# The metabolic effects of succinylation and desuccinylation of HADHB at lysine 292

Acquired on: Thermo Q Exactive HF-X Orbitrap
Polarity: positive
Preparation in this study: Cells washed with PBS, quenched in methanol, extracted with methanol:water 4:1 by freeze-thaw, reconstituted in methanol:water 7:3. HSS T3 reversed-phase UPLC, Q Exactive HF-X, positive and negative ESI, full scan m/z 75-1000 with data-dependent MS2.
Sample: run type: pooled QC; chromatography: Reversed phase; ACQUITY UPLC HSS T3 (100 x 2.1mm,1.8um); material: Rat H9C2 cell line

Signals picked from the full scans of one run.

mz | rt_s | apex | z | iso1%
216.6446 | 114 | 7.0e5 | - | -
140.0687 | 115 | 1.7e6 | - | -
262.1732 | 115 | 1.2e6 | - | -
251.0003 | 115 | 1.1e6 | - | -
174.1129 | 115 | 9.1e5 | - | -
233.0992 | 115 | 8.7e5 | - | -
167.9984 | 115 | 8.6e5 | - | -
104.9929 | 116 | 7.5e6 | - | -
257.1607 | 116 | 2.5e6 | - | -
253.1440 | 116 | 2.1e6 | - | -
283.0873 | 116 | 7.5e5 | - | -
281.1074 | 116 | 7.4e5 | - | -
529.2694 | 117 | 1.6e6 | - | -
195.1145 | 117 | 1.4e6 | - | -
171.1378 | 117 | 1.1e6 | - | -
396.0907 | 117 | 6.5e6 | 1 | 14
508.0049 | 117 | 6.1e6 | - | -
257.4093 | 117 | 3.2e6 | - | -
85.0766 | 117 | 3.1e6 | - | -
261.1440 | 117 | 2.9e6 | - | -
208.6476 | 117 | 2.5e6 | - | -
257.6608 | 117 | 2.0e6 | - | -
497.1143 | 117 | 1.5e6 | 2 | 54
231.2067 | 117 | 1.4e6 | - | -
357.0973 | 117 | 1.2e6 | - | -
158.0812 | 117 | 1.0e6 | - | -
235.8099 | 117 | 8.1e5 | - | -
383.9779 | 117 | 8.1e5 | - | -
332.9333 | 117 | 7.6e5 | - | -
115.0506 | 117 | 7.4e5 | - | -
102.6173 | 118 | 4.3e6 | - | -
201.1598 | 118 | 2.2e6 | - | -
478.7840 | 118 | 1.6e6 | - | -
218.9847 | 118 | 1.2e6 | - | -
174.1487 | 118 | 1.1e6 | - | -
342.8769 | 118 | 8.2e5 | - | -
95.0444 | 118 | 7.0e5 | - | -
234.0800 | 119 | 2.6e6 | - | -
688.1550 | 119 | 2.6e6 | - | -
534.6168 | 119 | 2.0e6 | - | -
243.1341 | 119 | 9.5e5 | - | -
83.0862 | 119 | 8.5e5 | - | -
568.9560 | 119 | 7.8e5 | - | -
196.0969 | 119 | 9.5e6 | - | -
146.1173 | 119 | 6.4e6 | - | -
434.4736 | 119 | 6.2e6 | - | -
405.8577 | 119 | 1.7e6 | - | -
253.1182 | 119 | 1.3e6 | - | -
372.0135 | 119 | 1.1e6 | - | -
280.1286 | 119 | 9.0e5 | - | -
179.0700 | 119 | 8.0e5 | - | -
163.1411 | 119 | 7.4e5 | - | -
208.7894 | 119 | 7.1e5 | - | -
461.2114 | 120 | 4.7e6 | - | -
354.0778 | 120 | 2.5e6 | - | -
100.1125 | 120 | 1.6e6 | - | -
344.5817 | 120 | 1.4e6 | - | -
412.4637 | 120 | 1.4e6 | - | -
578.6274 | 120 | 1.0e6 | - | -
251.0473 | 120 | 9.3e5 | - | -
198.0977 | 120 | 8.8e5 | - | -
201.1480 | 120 | 8.8e5 | - | -
483.9920 | 120 | 7.0e5 | - | -
428.7464 | 121 | 2.4e6 | - | -
460.1926 | 121 | 2.4e6 | - | -
80.9485 | 121 | 1.6e6 | - | -
362.0593 | 121 | 1.1e6 | - | -
282.1194 | 121 | 1.1e6 | - | -
294.6648 | 121 | 9.9e5 | - | -
446.1200 | 121 | 7.8e5 | - | -
163.1244 | 121 | 7.5e5 | - | -
194.1178 | 122 | 3.4e6 | - | -
233.0780 | 122 | 2.3e6 | - | -
212.1497 | 122 | 2.2e6 | - | -
179.5492 | 122 | 8.8e5 | - | -
150.1277 | 122 | 8.1e5 | - | -
447.3464 | 122 | 7.7e5 | - | -
232.1542 | 122 | 1.0e7 | 1 | 11
184.0971 | 122 | 5.5e6 | 1 | 13
222.1229 | 122 | 4.1e6 | - | -
178.5489 | 122 | 2.9e6 | - | -
264.0814 | 122 | 2.6e6 | - | -
158.0353 | 122 | 2.2e6 | - | -
170.5623 | 122 | 2.2e6 | - | -
258.0742 | 122 | 2.2e6 | - | -
230.6420 | 122 | 1.8e6 | - | -
307.5139 | 122 | 1.6e6 | - | -
213.9827 | 122 | 1.3e6 | - | -
433.8996 | 122 | 1.2e6 | - | -
315.0634 | 122 | 1.0e6 | - | -
462.2122 | 122 | 1.0e6 | - | -
247.0765 | 122 | 9.8e5 | - | -
180.1364 | 122 | 9.3e5 | - | -
780.0279 | 122 | 8.5e5 | - | -
299.0915 | 122 | 7.5e5 | - | -
247.1289 | 123 | 2.9e6 | - | -
194.0378 | 123 | 2.1e6 | - | -
223.6338 | 123 | 1.6e6 | - | -
244.1043 | 123 | 1.2e6 | - | -
339.0553 | 123 | 1.2e6 | - | -
245.0959 | 123 | 1.1e6 | - | -
210.0091 | 123 | 9.3e5 | - | -
392.2097 | 124 | 4.1e6 | 2 | 33
305.1819 | 124 | 2.6e6 | 3 | 59
223.1073 | 124 | 1.9e6 | - | -
508.2811 | 124 | 1.1e6 | - | -
142.0862 | 124 | 1.1e6 | - | -
124.0758 | 124 | 7.6e5 | - | -
224.0914 | 124 | 7.2e5 | - | -
169.0858 | 124 | 7.1e5 | - | -
282.1470 | 125 | 1.1e6 | - | -
100.0398 | 125 | 1.1e6 | - | -
146.0191 | 125 | 1.0e6 | - | -
351.1999 | 125 | 8.7e5 | - | -
348.0694 | 125 | 7.6e5 | - | -
128.1434 | 125 | 3.5e6 | - | -
153.0110 | 125 | 1.0e6 | - | -
206.1331 | 125 | 9.9e5 | - | -
115.9645 | 125 | 8.8e5 | - | -
226.0971 | 125 | 8.1e5 | - | -
645.2701 | 125 | 8.1e5 | - | -
128.1075 | 125 | 7.2e5 | - | -
317.1134 | 126 | 9.8e5 | - | -
423.8984 | 126 | 8.8e5 | - | -
123.0448 | 126 | 8.6e5 | - | -
684.1983 | 126 | 7.7e5 | - | -
274.0920 | 127 | 3.8e6 | - | -
292.1027 | 127 | 2.4e6 | - | -
740.3560 | 127 | 2.2e6 | - | -
578.3015 | 127 | 2.1e6 | 1 | 34
354.5361 | 127 | 1.4e6 | - | -
316.8348 | 127 | 1.3e6 | - | -
407.2276 | 127 | 1.1e6 | - | -
260.1570 | 127 | 1.1e6 | - | -
543.1902 | 127 | 9.2e5 | - | -
307.1715 | 127 | 7.8e5 | - | -
612.1817 | 127 | 7.7e5 | - | -
516.2287 | 128 | 6.4e6 | 2 | 44
391.2322 | 128 | 3.6e6 | 2 | 47
203.1392 | 128 | 3.2e6 | - | -
309.6637 | 128 | 1.6e6 | - | -
279.1965 | 128 | 1.4e6 | - | -
237.1234 | 128 | 1.3e6 | - | -
287.5848 | 128 | 1.2e6 | - | -
233.1493 | 128 | 1.2e6 | - | -
332.9309 | 128 | 8.9e5 | - | -
307.5094 | 128 | 7.4e5 | - | -
392.1473 | 128 | 3.5e6 | 1 | 20
260.4812 | 128 | 1.8e6 | - | -
390.2171 | 128 | 1.4e6 | - | -
96.0444 | 128 | 9.9e5 | - | -
131.0535 | 128 | 8.1e5 | - | -
146.9808 | 128 | 7.3e5 | - | -
539.2909 | 129 | 2.1e6 | 3 | 85
346.5444 | 129 | 1.8e6 | 3 | 64
122.5474 | 129 | 1.6e6 | - | -
267.1335 | 129 | 1.3e6 | - | -
81.0534 | 129 | 9.0e5 | - | -
106.0654 | 129 | 7.5e5 | - | -
472.1572 | 129 | 7.4e5 | - | -
716.3055 | 130 | 3.1e6 | 1 | 37
504.2649 | 130 | 1.6e6 | - | -
186.1363 | 130 | 1.1e6 | - | -
192.1056 | 130 | 1.0e6 | - | -
282.1191 | 130 | 9.7e5 | - | -
426.2502 | 130 | 9.6e5 | - | -
597.9079 | 130 | 9.4e5 | - | -
149.0963 | 130 | 9.2e5 | - | -
336.5136 | 131 | 2.2e6 | - | -
223.0209 | 131 | 1.9e6 | - | -
258.6634 | 131 | 1.4e6 | - | -
611.1829 | 131 | 1.1e6 | - | -
111.0918 | 131 | 9.8e5 | - | -
95.0608 | 131 | 8.8e5 | - | -
245.0774 | 131 | 7.1e5 | - | -
265.1700 | 131 | 3.9e6 | 2 | 45
168.0637 | 131 | 1.8e6 | - | -
275.8565 | 131 | 1.6e6 | - | -
115.0949 | 131 | 9.6e5 | - | -
98.5126 | 132 | 9.9e6 | - | -
85.0766 | 132 | 2.8e6 | - | -
111.0442 | 132 | 2.6e6 | - | -
255.8129 | 132 | 2.5e6 | - | -
115.0868 | 132 | 1.4e6 | - | -
169.1330 | 132 | 1.3e6 | - | -
139.4972 | 132 | 9.8e5 | - | -
146.0812 | 133 | 3.6e6 | - | -
233.6365 | 133 | 2.9e6 | - | -
274.1751 | 133 | 1.5e6 | - | -
247.1147 | 133 | 1.3e6 | - | -
137.1127 | 134 | 7.7e6 | - | -
86.0605 | 134 | 5.3e6 | - | -
270.1356 | 134 | 4.8e6 | - | -
114.0554 | 134 | 3.1e6 | - | -
129.1277 | 134 | 2.5e6 | - | -
164.1007 | 134 | 1.9e6 | - | -
439.7159 | 134 | 1.8e6 | - | -
95.0799 | 134 | 1.7e6 | - | -
279.6860 | 134 | 1.5e6 | - | -
297.0826 | 134 | 1.4e6 | - | -
